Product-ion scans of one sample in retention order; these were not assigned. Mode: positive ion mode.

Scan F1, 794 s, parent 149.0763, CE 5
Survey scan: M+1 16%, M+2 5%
ms2 <- data.frame(x = c(96.909, 110.064, 112.081, 121.059, 126.095, 133.066, 133.071, 135.087),
  height = c(47, 98, 100, 33, 73, 23, 63, 55))

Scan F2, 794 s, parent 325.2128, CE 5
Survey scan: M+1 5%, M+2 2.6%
ms2 <- data.frame(x = c(110.054, 112.068, 201.227, 241.061, 255.022, 255.165, 283.124, 302.089, 321.336, 325.214),
  height = c(28, 31, 21, 19, 24, 35, 23, 21, 29, 100))

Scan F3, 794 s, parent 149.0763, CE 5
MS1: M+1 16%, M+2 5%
ms2 <- data.frame(x = c(66.027, 81.039, 110.041, 111.070, 112.079, 122.067, 123.062, 126.094, 136.079, 149.076),
  height = c(43, 66, 100, 78, 63, 31, 77, 26, 86, 38))

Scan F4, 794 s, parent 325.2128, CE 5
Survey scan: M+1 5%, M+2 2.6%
ms2 <- data.frame(x = c(223.142, 244.113, 293.183, 305.770, 311.194, 325.214),
  height = c(15, 36, 21, 35, 21, 100))

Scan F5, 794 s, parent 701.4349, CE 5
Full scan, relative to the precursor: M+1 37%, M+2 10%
ms2 <- data.frame(x = c(50.965, 79.097, 118.105, 196.122, 237.236, 251.187, 254.152, 283.783, 487.846, 655.744),
  height = c(63, 98, 65, 72, 68, 68, 83, 65, 100, 72))

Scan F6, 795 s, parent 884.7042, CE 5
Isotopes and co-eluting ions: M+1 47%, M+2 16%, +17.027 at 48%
ms2 <- data.frame(x = c(305.796, 323.914, 428.381, 453.749, 466.817, 506.006, 517.531, 590.167, 879.937, 884.704),
  height = c(26, 24, 22, 34, 30, 26, 32, 42, 35, 100))

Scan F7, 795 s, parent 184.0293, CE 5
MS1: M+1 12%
ms2 <- data.frame(x = c(81.041, 112.081, 117.038, 138.963, 184.029),
  height = c(12, 38, 23, 14, 100))

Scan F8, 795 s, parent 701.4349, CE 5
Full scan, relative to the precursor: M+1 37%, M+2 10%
ms2 <- data.frame(x = c(324.043, 325.202, 571.411, 607.399, 617.807, 641.698, 684.552, 685.497, 687.412, 701.430),
  height = c(32, 23, 30, 21, 22, 52, 27, 28, 26, 100))

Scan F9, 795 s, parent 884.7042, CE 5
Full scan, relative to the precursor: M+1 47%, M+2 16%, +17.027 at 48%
ms2 <- data.frame(x = c(227.197, 361.289, 361.946, 554.991, 556.772, 672.337, 679.729, 683.651, 721.079, 884.699),
  height = c(99, 37, 40, 30, 59, 27, 27, 100, 49, 81))

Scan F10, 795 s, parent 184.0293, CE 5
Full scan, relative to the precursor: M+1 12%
ms2 <- data.frame(x = c(78.942, 105.036, 118.032, 120.050, 131.064, 139.049, 152.059, 158.016, 184.028),
  height = c(18, 17, 26, 14, 25, 19, 13, 28, 100))

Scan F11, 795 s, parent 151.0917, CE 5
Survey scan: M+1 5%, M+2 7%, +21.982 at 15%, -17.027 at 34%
ms2 <- data.frame(x = c(72.931, 109.069, 110.063, 111.071, 113.088, 122.044, 131.147, 148.091, 151.088, 151.093),
  height = c(22, 28, 100, 39, 38, 23, 36, 24, 26, 55))

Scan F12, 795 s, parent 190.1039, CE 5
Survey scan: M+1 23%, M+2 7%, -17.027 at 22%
ms2 <- data.frame(x = c(69.036, 82.058, 110.063, 128.949, 132.048, 147.918, 151.090, 162.076, 175.106, 190.104),
  height = c(49, 19, 43, 26, 26, 21, 22, 61, 24, 100))

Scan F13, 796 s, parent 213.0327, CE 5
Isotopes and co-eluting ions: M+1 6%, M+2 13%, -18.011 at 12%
ms2 <- data.frame(x = c(184.031, 189.123, 194.086, 197.942, 213.034),
  height = c(11, 5, 9, 5, 100))

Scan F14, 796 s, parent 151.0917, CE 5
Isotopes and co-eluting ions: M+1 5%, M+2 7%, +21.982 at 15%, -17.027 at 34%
ms2 <- data.frame(x = c(72.928, 80.042, 94.058, 97.044, 109.083, 111.049, 111.074, 112.078, 126.092, 151.091),
  height = c(46, 17, 51, 19, 41, 39, 27, 39, 19, 100))

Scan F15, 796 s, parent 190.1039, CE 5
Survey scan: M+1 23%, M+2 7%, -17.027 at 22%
ms2 <- data.frame(x = c(124.081, 127.047, 145.093, 150.069, 151.047, 152.107, 175.092, 175.139, 176.083, 190.103),
  height = c(33, 31, 56, 23, 40, 31, 34, 34, 31, 100))

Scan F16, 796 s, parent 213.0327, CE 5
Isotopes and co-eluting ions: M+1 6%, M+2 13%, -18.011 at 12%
ms2 <- data.frame(x = c(65.030, 93.035, 132.036, 155.082, 173.074, 180.079, 184.034, 213.030),
  height = c(23, 42, 23, 79, 41, 32, 32, 100))

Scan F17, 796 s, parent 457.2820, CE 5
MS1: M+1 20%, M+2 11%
ms2 <- data.frame(x = c(85.913, 161.104, 202.983, 263.122, 276.950, 349.658, 371.454, 417.112, 440.480, 451.438),
  height = c(44, 59, 93, 85, 53, 50, 57, 100, 47, 49))

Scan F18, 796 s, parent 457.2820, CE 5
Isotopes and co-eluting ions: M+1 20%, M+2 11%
ms2 <- data.frame(x = c(107.032, 157.071, 163.945, 245.834, 318.758, 393.064, 414.470, 425.132, 442.388, 457.278),
  height = c(95, 43, 48, 55, 59, 50, 45, 33, 31, 100))

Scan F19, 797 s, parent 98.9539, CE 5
ms2 <- data.frame(x = c(61.998, 66.968, 74.043, 74.088, 87.948, 92.105),
  height = c(93, 62, 100, 69, 31, 37))

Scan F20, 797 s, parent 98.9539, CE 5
ms2 <- data.frame(x = c(62.732, 79.561),
  height = c(100, 90))

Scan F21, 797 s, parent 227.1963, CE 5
ms2 <- data.frame(x = c(59.054, 64.980, 75.881, 92.963, 96.042, 105.980, 143.915, 170.171, 179.924, 196.119),
  height = c(46, 100, 99, 51, 68, 63, 56, 41, 39, 41))

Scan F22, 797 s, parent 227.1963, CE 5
ms2 <- data.frame(x = c(110.091, 112.909, 144.057, 149.006, 169.866, 186.074, 186.967, 194.025, 197.943, 227.197),
  height = c(36, 34, 100, 48, 74, 44, 34, 52, 28, 42))

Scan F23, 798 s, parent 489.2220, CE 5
ms2 <- data.frame(x = c(165.828, 214.105, 256.109, 361.091, 398.965, 402.760, 447.415, 448.861, 461.679, 489.220),
  height = c(29, 39, 38, 38, 45, 52, 30, 28, 35, 100))

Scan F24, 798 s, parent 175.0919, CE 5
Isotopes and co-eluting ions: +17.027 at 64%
ms2 <- data.frame(x = c(110.065, 119.023, 123.903, 132.063, 135.090, 136.078, 138.085, 138.910, 146.834, 175.093),
  height = c(49, 32, 33, 79, 42, 100, 23, 28, 18, 42))

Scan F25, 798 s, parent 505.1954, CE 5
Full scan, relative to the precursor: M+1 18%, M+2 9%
ms2 <- data.frame(x = c(51.956, 194.213, 264.796, 314.673, 319.386, 439.197, 461.106, 462.796, 483.862, 492.124),
  height = c(73, 51, 49, 39, 46, 51, 56, 100, 71, 49))

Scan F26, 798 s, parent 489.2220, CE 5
ms2 <- data.frame(x = c(74.948, 179.124, 233.184, 272.804, 334.653, 353.348, 409.823, 482.869, 489.217, 489.229),
  height = c(91, 31, 39, 31, 39, 28, 42, 66, 100, 39))

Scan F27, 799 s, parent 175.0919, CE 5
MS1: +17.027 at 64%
ms2 <- data.frame(x = c(91.047, 107.052, 110.064, 121.093, 132.049, 135.051, 147.067, 161.059, 161.074, 175.093),
  height = c(25, 30, 19, 16, 24, 40, 30, 28, 19, 100))

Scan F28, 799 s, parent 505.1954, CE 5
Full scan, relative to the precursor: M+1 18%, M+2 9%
ms2 <- data.frame(x = c(103.069, 227.125, 276.823, 367.133, 505.196),
  height = c(26, 37, 27, 33, 100))

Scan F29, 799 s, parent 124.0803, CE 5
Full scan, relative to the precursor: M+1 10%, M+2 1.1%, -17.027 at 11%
ms2 <- data.frame(x = c(51.018, 62.015, 71.102, 75.982, 83.052, 86.997, 95.054, 98.992, 107.054, 124.078),
  height = c(32, 50, 40, 35, 24, 28, 25, 32, 100, 81))

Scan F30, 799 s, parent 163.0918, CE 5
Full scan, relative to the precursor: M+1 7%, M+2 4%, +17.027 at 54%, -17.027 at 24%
ms2 <- data.frame(x = c(80.044, 84.062, 102.914, 105.036, 114.003, 122.068, 124.958, 125.071, 146.063, 163.091),
  height = c(59, 47, 20, 30, 22, 59, 24, 28, 25, 100))

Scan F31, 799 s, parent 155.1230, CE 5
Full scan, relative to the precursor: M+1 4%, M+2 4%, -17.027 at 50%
ms2 <- data.frame(x = c(85.057, 107.909, 114.095, 128.058, 139.090, 155.122),
  height = c(39, 42, 31, 45, 19, 100))

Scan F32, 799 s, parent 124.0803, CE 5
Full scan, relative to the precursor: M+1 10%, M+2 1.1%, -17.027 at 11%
ms2 <- data.frame(x = c(106.030, 124.078, 124.083),
  height = c(21, 100, 51))

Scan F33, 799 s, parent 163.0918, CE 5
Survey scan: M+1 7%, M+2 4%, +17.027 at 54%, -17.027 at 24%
ms2 <- data.frame(x = c(98.957, 106.059, 124.043, 124.078, 124.957, 155.109, 163.091),
  height = c(7, 7, 10, 22, 8, 16, 100))

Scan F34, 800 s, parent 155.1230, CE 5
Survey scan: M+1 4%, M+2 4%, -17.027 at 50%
ms2 <- data.frame(x = c(72.076, 86.944, 96.047, 97.069, 102.025, 138.060, 142.044, 153.064, 155.123),
  height = c(19, 11, 10, 16, 12, 100, 16, 29, 68))

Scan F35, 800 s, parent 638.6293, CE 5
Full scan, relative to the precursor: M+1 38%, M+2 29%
ms2 <- data.frame(x = c(239.943, 242.281, 257.203, 276.318, 427.288, 506.435, 516.285, 550.967, 557.989, 585.427),
  height = c(52, 84, 57, 62, 60, 52, 100, 62, 71, 52))

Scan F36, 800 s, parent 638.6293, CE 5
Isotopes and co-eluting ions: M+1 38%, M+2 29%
ms2 <- data.frame(x = c(108.131, 283.265, 311.294, 312.298, 368.936, 495.469, 547.087, 581.259, 597.421, 638.625),
  height = c(18, 24, 16, 22, 30, 16, 20, 16, 21, 100))

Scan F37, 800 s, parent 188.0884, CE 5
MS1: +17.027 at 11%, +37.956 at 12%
ms2 <- data.frame(x = c(51.057, 65.024, 89.931, 108.061, 110.066, 149.079, 157.964, 174.140, 176.040, 188.090),
  height = c(40, 53, 38, 47, 72, 82, 34, 51, 56, 100))

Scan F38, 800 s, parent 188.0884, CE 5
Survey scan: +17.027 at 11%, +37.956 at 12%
ms2 <- data.frame(x = c(106.033, 123.075, 143.065, 145.081, 147.061, 150.048, 163.094, 165.110, 188.089),
  height = c(41, 20, 15, 100, 16, 20, 21, 26, 42))

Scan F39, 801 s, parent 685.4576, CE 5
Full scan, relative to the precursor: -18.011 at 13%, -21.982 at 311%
ms2 <- data.frame(x = c(153.936, 217.101, 434.113, 441.003, 525.716, 530.023, 580.708, 618.227, 670.513, 685.461),
  height = c(21, 23, 21, 33, 22, 32, 21, 32, 27, 100))

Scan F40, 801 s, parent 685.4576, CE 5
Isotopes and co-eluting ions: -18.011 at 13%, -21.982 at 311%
ms2 <- data.frame(x = c(87.076, 297.167, 489.326, 505.267, 568.660, 574.377, 621.183, 621.893, 641.732, 685.461),
  height = c(82, 88, 63, 100, 63, 75, 72, 89, 63, 78))

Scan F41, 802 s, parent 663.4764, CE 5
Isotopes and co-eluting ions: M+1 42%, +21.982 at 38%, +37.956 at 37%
ms2 <- data.frame(x = c(71.967, 361.350, 437.997, 495.279, 551.339, 552.350, 575.556, 608.418, 663.471, 663.484),
  height = c(26, 26, 35, 29, 39, 27, 21, 23, 54, 100))

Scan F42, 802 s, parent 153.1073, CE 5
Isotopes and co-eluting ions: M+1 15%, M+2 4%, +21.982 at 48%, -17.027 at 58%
ms2 <- data.frame(x = c(72.072, 81.943, 110.065, 111.058, 112.081, 126.095, 139.024, 153.104),
  height = c(43, 65, 100, 85, 100, 62, 73, 55))

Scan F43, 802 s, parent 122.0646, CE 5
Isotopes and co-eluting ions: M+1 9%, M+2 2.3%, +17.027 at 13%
ms2 <- data.frame(x = c(68.072, 111.917, 122.064, 122.067),
  height = c(40, 29, 29, 100))

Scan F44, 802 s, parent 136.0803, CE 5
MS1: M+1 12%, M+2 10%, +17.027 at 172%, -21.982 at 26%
ms2 <- data.frame(x = c(94.085, 96.954, 98.953, 98.957, 99.902, 107.079, 124.992, 136.080),
  height = c(20, 40, 100, 13, 88, 27, 49, 55))

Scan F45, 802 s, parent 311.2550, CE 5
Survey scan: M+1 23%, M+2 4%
ms2 <- data.frame(x = c(63.935, 71.894, 78.951, 200.857, 213.112, 255.873, 286.030, 311.255),
  height = c(18, 17, 19, 16, 12, 12, 20, 100))

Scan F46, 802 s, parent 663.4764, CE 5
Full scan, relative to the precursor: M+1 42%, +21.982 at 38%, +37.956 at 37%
ms2 <- data.frame(x = c(62.011, 133.079, 227.198, 228.201, 460.272, 464.326, 495.273, 566.818, 641.697, 663.474),
  height = c(12, 15, 15, 7, 9, 7, 8, 8, 10, 100))

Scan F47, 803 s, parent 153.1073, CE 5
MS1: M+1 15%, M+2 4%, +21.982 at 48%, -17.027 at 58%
ms2 <- data.frame(x = c(69.049, 101.985, 114.089, 126.059, 153.108),
  height = c(72, 57, 40, 32, 100))

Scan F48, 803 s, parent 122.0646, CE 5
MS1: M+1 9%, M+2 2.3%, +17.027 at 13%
ms2 <- data.frame(x = c(69.051, 94.041, 96.049, 96.061, 122.063),
  height = c(22, 15, 9, 16, 100))

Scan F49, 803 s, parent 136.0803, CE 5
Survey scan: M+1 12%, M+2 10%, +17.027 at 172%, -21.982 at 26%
ms2 <- data.frame(x = c(68.042, 93.040, 98.953, 110.087, 136.080),
  height = c(27, 66, 100, 29, 48))

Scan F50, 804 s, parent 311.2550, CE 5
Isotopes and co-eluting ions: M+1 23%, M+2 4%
ms2 <- data.frame(x = c(138.092, 180.996, 217.129, 228.138, 229.986, 255.027, 269.082, 293.191, 294.223, 311.257),
  height = c(7, 9, 16, 8, 8, 6, 9, 7, 17, 100))

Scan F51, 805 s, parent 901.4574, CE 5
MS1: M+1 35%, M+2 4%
ms2 <- data.frame(x = c(417.205, 459.873, 483.082, 561.295, 614.648, 624.427, 672.851, 811.659, 875.854, 901.459),
  height = c(12, 15, 19, 11, 22, 13, 10, 12, 12, 100))

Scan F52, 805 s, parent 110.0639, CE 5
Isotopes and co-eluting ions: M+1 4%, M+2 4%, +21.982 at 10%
ms2 <- data.frame(x = c(72.693, 85.070, 86.630, 104.507, 110.067),
  height = c(27, 35, 20, 22, 100))

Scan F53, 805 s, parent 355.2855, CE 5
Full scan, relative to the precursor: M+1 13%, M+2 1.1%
ms2 <- data.frame(x = c(115.007, 207.120, 233.916, 254.867, 265.116, 268.015, 279.166, 342.860, 347.302, 355.288),
  height = c(13, 16, 20, 16, 30, 15, 19, 26, 48, 100))

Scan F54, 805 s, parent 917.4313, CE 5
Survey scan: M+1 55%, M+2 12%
ms2 <- data.frame(x = c(489.182, 503.396, 648.851, 758.671, 769.740, 795.341, 881.498, 899.610, 912.165, 917.433),
  height = c(11, 7, 9, 7, 8, 10, 10, 8, 7, 100))

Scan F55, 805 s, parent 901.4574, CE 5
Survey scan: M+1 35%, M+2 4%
ms2 <- data.frame(x = c(74.075, 281.016, 334.896, 523.089, 688.211, 773.678, 862.060, 891.780, 894.166, 901.457),
  height = c(8, 7, 15, 6, 7, 5, 14, 9, 5, 100))

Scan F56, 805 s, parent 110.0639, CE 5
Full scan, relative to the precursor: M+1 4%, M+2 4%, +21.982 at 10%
ms2 <- data.frame(x = c(86.274, 94.056, 110.062),
  height = c(31, 63, 100))

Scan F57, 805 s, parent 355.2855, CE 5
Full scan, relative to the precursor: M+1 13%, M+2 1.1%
ms2 <- data.frame(x = c(165.109, 192.120, 194.122, 217.104, 242.096, 247.122, 268.880, 295.891, 299.927, 355.288),
  height = c(24, 23, 16, 22, 15, 41, 17, 21, 36, 100))

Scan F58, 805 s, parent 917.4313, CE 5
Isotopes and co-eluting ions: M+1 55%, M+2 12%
ms2 <- data.frame(x = c(403.817, 529.041, 650.392, 659.510, 688.516, 856.071, 869.436, 879.584, 898.032, 917.425),
  height = c(21, 13, 22, 19, 14, 18, 27, 15, 15, 100))

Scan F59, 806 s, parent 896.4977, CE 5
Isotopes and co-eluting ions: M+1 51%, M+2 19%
ms2 <- data.frame(x = c(307.013, 322.664, 395.202, 395.214, 396.215, 397.168, 730.572, 807.445, 868.336, 896.504),
  height = c(40, 40, 53, 74, 42, 35, 37, 41, 36, 100))

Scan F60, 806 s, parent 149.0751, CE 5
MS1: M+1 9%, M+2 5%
ms2 <- data.frame(x = c(66.026, 103.047, 111.071, 136.062, 149.076),
  height = c(27, 61, 100, 37, 51))

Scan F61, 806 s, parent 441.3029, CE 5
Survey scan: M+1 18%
ms2 <- data.frame(x = c(191.077, 204.250, 332.116, 335.724, 381.271, 393.836, 408.269, 415.785, 428.273, 441.303),
  height = c(48, 23, 34, 58, 27, 21, 32, 35, 92, 100))

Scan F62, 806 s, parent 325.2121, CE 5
ms2 <- data.frame(x = c(131.006, 151.079, 223.141, 227.033, 234.963, 254.867, 282.139, 297.297, 325.212),
  height = c(27, 13, 7, 12, 8, 8, 10, 27, 100))

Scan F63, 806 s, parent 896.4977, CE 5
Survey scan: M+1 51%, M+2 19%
ms2 <- data.frame(x = c(347.241, 395.201, 612.861, 617.431, 751.266, 757.621, 771.919, 800.892, 807.448, 880.467),
  height = c(100, 98, 62, 45, 86, 45, 60, 88, 83, 86))

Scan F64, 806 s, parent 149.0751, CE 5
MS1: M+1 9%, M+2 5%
ms2 <- data.frame(x = c(98.907, 109.042, 110.065, 111.070, 111.074, 121.083, 126.097, 149.076),
  height = c(64, 56, 31, 41, 47, 53, 30, 100))

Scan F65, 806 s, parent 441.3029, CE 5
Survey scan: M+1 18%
ms2 <- data.frame(x = c(325.959, 331.045, 352.326, 393.971, 441.302),
  height = c(12, 35, 10, 9, 100))

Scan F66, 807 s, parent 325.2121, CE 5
ms2 <- data.frame(x = c(63.033, 156.004, 183.119, 243.883, 255.174, 265.186, 269.187, 294.184, 297.072, 325.212),
  height = c(25, 35, 39, 30, 22, 36, 33, 23, 25, 100))

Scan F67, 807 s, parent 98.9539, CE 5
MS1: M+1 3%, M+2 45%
ms2 <- data.frame(x = c(51.075, 61.918, 75.879, 79.924),
  height = c(100, 94, 62, 56))

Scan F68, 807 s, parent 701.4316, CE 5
ms2 <- data.frame(x = c(361.792, 403.347, 501.432, 559.038, 599.977, 609.447, 666.579, 699.927, 701.422, 701.441),
  height = c(20, 19, 19, 24, 28, 24, 21, 36, 36, 100))

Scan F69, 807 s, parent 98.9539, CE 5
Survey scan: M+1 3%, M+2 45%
ms2 <- data.frame(x = c(56.041),
  height = c(100))

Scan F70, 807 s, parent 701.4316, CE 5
ms2 <- data.frame(x = c(78.908, 355.072, 399.035, 495.531, 528.184, 555.048, 595.707, 675.289, 686.501, 701.430),
  height = c(28, 22, 41, 56, 25, 25, 23, 30, 40, 100))

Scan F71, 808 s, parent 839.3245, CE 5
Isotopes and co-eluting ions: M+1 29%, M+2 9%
ms2 <- data.frame(x = c(158.957, 164.111, 173.038, 266.906, 371.923, 412.731, 421.808, 453.990, 545.845, 637.359),
  height = c(80, 71, 86, 82, 70, 100, 70, 70, 65, 63))

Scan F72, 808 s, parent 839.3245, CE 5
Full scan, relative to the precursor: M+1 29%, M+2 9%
ms2 <- data.frame(x = c(183.216, 314.232, 359.729, 379.008, 395.798, 609.026, 654.793, 740.727, 784.209, 798.180),
  height = c(51, 57, 57, 51, 68, 75, 90, 100, 57, 74))

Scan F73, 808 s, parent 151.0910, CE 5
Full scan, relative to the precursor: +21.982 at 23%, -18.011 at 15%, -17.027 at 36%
ms2 <- data.frame(x = c(56.961, 69.037, 80.992, 86.064, 103.092, 111.073, 111.852, 111.878, 123.050, 146.954),
  height = c(39, 95, 43, 100, 34, 34, 61, 52, 57, 59))

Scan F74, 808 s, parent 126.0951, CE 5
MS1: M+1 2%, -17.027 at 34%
ms2 <- data.frame(x = c(59.052, 111.074, 115.909, 126.094),
  height = c(12, 18, 12, 100))

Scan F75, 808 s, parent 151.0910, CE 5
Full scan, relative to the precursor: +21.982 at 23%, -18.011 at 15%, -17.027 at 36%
ms2 <- data.frame(x = c(68.029, 68.041, 84.048, 111.043, 111.069, 113.958, 124.078, 126.097, 136.083, 151.090),
  height = c(27, 48, 31, 44, 29, 48, 36, 46, 56, 100))

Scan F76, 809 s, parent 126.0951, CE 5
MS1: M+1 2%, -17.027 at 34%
ms2 <- data.frame(x = c(126.097),
  height = c(100))

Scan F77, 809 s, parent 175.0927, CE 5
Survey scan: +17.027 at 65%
ms2 <- data.frame(x = c(51.045, 81.967, 114.924, 126.033, 134.061, 137.088, 142.153, 144.011, 154.040, 175.092),
  height = c(90, 42, 63, 76, 100, 41, 48, 41, 70, 69))

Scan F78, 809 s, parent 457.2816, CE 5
ms2 <- data.frame(x = c(159.045, 174.066, 193.045, 263.150, 299.337, 311.189, 366.388, 373.424, 442.324, 457.283),
  height = c(28, 41, 47, 61, 38, 45, 34, 100, 31, 27))

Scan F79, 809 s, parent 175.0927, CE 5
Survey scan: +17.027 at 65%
ms2 <- data.frame(x = c(94.892, 109.963, 133.096, 134.009, 134.045, 135.922, 137.044, 158.067, 175.091),
  height = c(23, 19, 86, 23, 27, 36, 47, 21, 100))

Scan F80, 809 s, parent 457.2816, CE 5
ms2 <- data.frame(x = c(251.154, 287.834, 294.719, 362.095, 373.088, 379.469, 423.327, 425.266, 430.913),
  height = c(34, 34, 100, 34, 100, 48, 39, 43, 48))

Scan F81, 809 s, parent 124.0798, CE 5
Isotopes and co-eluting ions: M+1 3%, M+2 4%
ms2 <- data.frame(x = c(67.094, 68.100, 74.061, 76.924, 84.050, 97.068, 100.924, 109.067, 111.990, 124.080),
  height = c(40, 75, 34, 29, 27, 29, 40, 41, 32, 100))

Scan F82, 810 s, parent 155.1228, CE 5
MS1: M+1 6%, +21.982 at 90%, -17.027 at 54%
ms2 <- data.frame(x = c(79.045, 113.957, 114.974, 147.854, 155.125),
  height = c(86, 32, 100, 48, 34))

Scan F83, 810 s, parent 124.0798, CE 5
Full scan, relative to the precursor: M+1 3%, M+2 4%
ms2 <- data.frame(x = c(59.052, 96.057, 124.080),
  height = c(22, 14, 100))

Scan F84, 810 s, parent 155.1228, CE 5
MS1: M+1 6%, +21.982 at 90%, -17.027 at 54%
ms2 <- data.frame(x = c(97.071, 132.050, 152.053, 155.121),
  height = c(100, 53, 65, 47))

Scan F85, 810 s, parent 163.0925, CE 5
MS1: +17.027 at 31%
ms2 <- data.frame(x = c(75.088, 82.058, 114.021, 131.066, 135.074, 136.946, 137.102, 149.082, 154.986, 163.090),
  height = c(65, 45, 52, 45, 39, 48, 73, 47, 60, 100))

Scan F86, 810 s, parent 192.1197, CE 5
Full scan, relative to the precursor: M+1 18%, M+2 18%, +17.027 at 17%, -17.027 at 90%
ms2 <- data.frame(x = c(90.119, 107.078, 108.047, 112.950, 122.062, 134.068, 135.086, 153.107, 163.089, 192.121),
  height = c(57, 51, 43, 45, 40, 55, 100, 88, 49, 97))

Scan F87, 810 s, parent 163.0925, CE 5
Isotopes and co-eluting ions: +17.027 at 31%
ms2 <- data.frame(x = c(94.057, 95.947, 124.078, 124.958, 134.988, 136.948, 148.080, 151.052, 163.089, 163.095),
  height = c(42, 73, 37, 46, 35, 97, 73, 49, 100, 57))

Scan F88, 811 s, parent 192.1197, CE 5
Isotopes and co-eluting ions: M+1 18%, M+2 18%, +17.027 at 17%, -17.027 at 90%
ms2 <- data.frame(x = c(84.048, 109.094, 133.093, 135.067, 145.920, 165.114, 179.121, 185.143, 192.116),
  height = c(38, 55, 100, 47, 60, 47, 66, 83, 98))

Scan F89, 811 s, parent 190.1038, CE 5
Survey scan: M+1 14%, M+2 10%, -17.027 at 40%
ms2 <- data.frame(x = c(71.009, 77.993, 94.867, 102.136, 106.967, 139.092, 149.076, 163.105, 174.789, 176.106),
  height = c(60, 100, 69, 53, 72, 67, 47, 36, 83, 52))

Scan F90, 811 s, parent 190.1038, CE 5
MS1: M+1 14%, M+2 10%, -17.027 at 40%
ms2 <- data.frame(x = c(86.088, 93.038, 110.066, 121.053, 124.082, 149.076, 149.090, 153.104, 162.098, 190.105),
  height = c(22, 46, 49, 60, 100, 28, 22, 36, 21, 58))

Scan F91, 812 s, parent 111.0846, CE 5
ms2 <- data.frame(x = c(59.980, 63.954, 67.968, 73.077, 75.941, 86.874, 93.112, 101.905, 102.929, 111.085),
  height = c(21, 19, 18, 26, 21, 24, 18, 23, 42, 100))

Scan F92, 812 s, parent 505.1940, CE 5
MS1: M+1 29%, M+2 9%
ms2 <- data.frame(x = c(74.975, 105.065, 339.745, 398.188, 422.109, 429.055, 463.392, 473.308, 487.293, 505.198),
  height = c(38, 48, 48, 48, 78, 38, 38, 41, 38, 100))

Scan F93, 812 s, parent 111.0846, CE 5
ms2 <- data.frame(x = c(52.614, 91.250, 111.085),
  height = c(34, 40, 100))

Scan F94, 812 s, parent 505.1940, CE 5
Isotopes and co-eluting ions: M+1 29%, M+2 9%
ms2 <- data.frame(x = c(198.133, 221.091, 333.711, 357.336, 373.692, 380.170, 385.207, 481.312, 489.496, 505.197),
  height = c(30, 45, 41, 61, 96, 32, 32, 88, 100, 50))

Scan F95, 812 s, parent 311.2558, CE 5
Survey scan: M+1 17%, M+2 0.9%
ms2 <- data.frame(x = c(75.981, 91.046, 110.907, 127.898, 144.133, 157.143, 261.827, 274.050, 293.257, 311.257),
  height = c(27, 24, 22, 27, 21, 30, 55, 40, 27, 100))

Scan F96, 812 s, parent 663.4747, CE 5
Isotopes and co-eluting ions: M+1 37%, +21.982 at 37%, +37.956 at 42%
ms2 <- data.frame(x = c(132.897, 186.922, 227.197, 510.314, 551.340, 552.350, 563.145, 608.403, 640.823, 663.474),
  height = c(24, 22, 76, 30, 42, 32, 30, 27, 26, 100))

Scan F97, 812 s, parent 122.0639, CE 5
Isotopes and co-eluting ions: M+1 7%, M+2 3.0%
ms2 <- data.frame(x = c(51.934, 96.054),
  height = c(76, 100))

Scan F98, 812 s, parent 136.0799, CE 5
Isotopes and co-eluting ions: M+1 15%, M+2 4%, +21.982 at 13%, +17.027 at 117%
ms2 <- data.frame(x = c(93.964, 97.064, 98.953, 121.070, 136.077),
  height = c(29, 25, 100, 43, 41))

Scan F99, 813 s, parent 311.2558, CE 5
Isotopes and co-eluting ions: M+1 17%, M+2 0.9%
ms2 <- data.frame(x = c(57.062, 229.079, 253.188, 259.892, 270.054, 311.256),
  height = c(27, 6, 8, 22, 20, 100))

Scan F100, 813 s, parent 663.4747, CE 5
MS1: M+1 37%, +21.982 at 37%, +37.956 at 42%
ms2 <- data.frame(x = c(227.195, 228.193, 495.275, 551.343, 552.354, 580.868, 607.393, 607.414, 608.414, 663.476),
  height = c(23, 11, 17, 25, 15, 16, 13, 42, 14, 100))

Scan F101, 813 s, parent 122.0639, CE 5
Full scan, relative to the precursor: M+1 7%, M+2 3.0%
ms2 <- data.frame(x = c(122.064),
  height = c(100))

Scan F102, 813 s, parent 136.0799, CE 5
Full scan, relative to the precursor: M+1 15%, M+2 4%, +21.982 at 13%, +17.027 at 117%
ms2 <- data.frame(x = c(67.021, 93.038, 98.953, 112.078, 119.054, 120.059, 136.080),
  height = c(65, 62, 100, 27, 33, 30, 57))

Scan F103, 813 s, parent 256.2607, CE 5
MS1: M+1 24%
ms2 <- data.frame(x = c(58.014, 138.099, 170.091, 185.946, 187.140, 189.071, 216.108, 243.173, 250.774, 256.260),
  height = c(49, 32, 30, 34, 28, 29, 50, 28, 33, 100))

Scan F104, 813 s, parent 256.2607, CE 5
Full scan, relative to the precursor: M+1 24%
ms2 <- data.frame(x = c(84.108, 136.915, 147.977, 152.074, 177.194, 178.102, 217.120, 230.118, 242.186, 256.259),
  height = c(42, 31, 30, 42, 27, 32, 28, 27, 45, 100))

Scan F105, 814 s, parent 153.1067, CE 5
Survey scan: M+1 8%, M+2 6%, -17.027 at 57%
ms2 <- data.frame(x = c(96.080, 97.066, 98.065, 104.022, 111.001, 112.056, 117.114, 121.901, 146.837, 153.106),
  height = c(53, 60, 82, 75, 100, 41, 39, 55, 51, 94))

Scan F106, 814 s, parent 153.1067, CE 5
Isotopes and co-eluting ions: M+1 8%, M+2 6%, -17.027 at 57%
ms2 <- data.frame(x = c(93.039, 95.053, 112.081, 114.093, 136.077, 153.106),
  height = c(33, 30, 41, 100, 76, 85))

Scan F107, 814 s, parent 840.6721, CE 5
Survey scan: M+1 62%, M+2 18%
ms2 <- data.frame(x = c(54.978, 129.939, 403.370, 427.110, 487.555, 510.102, 605.746, 691.967, 835.507, 840.685),
  height = c(42, 62, 48, 100, 54, 44, 42, 41, 45, 89))

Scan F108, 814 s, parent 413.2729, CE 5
ms2 <- data.frame(x = c(197.182, 199.018, 220.165, 234.749, 235.296, 260.203, 302.199, 315.966, 386.168, 413.273),
  height = c(19, 21, 26, 27, 23, 23, 30, 25, 18, 100))

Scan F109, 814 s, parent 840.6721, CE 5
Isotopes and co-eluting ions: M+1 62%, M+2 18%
ms2 <- data.frame(x = c(228.203, 261.108, 323.854, 398.660, 501.297, 534.889, 675.774, 706.322, 779.761, 840.663),
  height = c(48, 52, 47, 61, 38, 54, 78, 42, 38, 100))

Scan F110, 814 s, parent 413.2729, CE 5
ms2 <- data.frame(x = c(72.956, 145.093, 215.056, 219.158, 221.071, 283.264, 295.183, 350.138, 369.153, 413.270),
  height = c(17, 19, 29, 41, 26, 29, 20, 25, 22, 100))

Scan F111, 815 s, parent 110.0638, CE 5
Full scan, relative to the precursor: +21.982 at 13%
ms2 <- data.frame(x = c(96.059, 101.903, 106.874, 110.061, 110.064),
  height = c(23, 24, 17, 40, 100))

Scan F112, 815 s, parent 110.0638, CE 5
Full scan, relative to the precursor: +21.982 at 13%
ms2 <- data.frame(x = c(56.818, 110.064),
  height = c(15, 100))

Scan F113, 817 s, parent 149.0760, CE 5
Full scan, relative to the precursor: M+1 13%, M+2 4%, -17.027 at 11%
ms2 <- data.frame(x = c(79.021, 108.047, 109.054, 109.058, 109.070, 110.064, 111.073, 122.064, 136.120, 149.075),
  height = c(10, 14, 40, 10, 14, 43, 49, 10, 10, 100))

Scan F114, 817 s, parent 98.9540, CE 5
ms2 <- data.frame(x = c(74.391, 98.954),
  height = c(100, 62))

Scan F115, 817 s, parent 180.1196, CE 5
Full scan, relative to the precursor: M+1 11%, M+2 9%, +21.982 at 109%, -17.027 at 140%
ms2 <- data.frame(x = c(97.962, 98.952, 110.953, 125.062, 139.093, 140.111, 147.067, 149.075, 180.119),
  height = c(62, 69, 65, 65, 58, 85, 100, 65, 54))

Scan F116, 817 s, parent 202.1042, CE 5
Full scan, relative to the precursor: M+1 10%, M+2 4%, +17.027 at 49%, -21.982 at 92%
ms2 <- data.frame(x = c(117.919, 118.960, 122.953, 145.067, 148.077, 161.970, 162.061, 185.904, 186.100, 202.105),
  height = c(74, 42, 46, 64, 100, 66, 48, 48, 34, 48))

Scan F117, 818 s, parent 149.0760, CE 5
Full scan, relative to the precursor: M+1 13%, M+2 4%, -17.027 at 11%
ms2 <- data.frame(x = c(66.026, 79.020, 83.054, 110.074, 110.079, 131.055, 134.065, 149.076),
  height = c(28, 17, 19, 37, 56, 17, 58, 100))

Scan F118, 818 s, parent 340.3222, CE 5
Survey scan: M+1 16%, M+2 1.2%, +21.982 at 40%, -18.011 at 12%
ms2 <- data.frame(x = c(112.953, 113.921, 143.915, 163.156, 197.945, 220.062, 229.050, 252.976, 257.220, 340.325),
  height = c(55, 88, 64, 72, 64, 71, 95, 66, 71, 100))

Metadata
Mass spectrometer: Waters SYNAPT G2-S
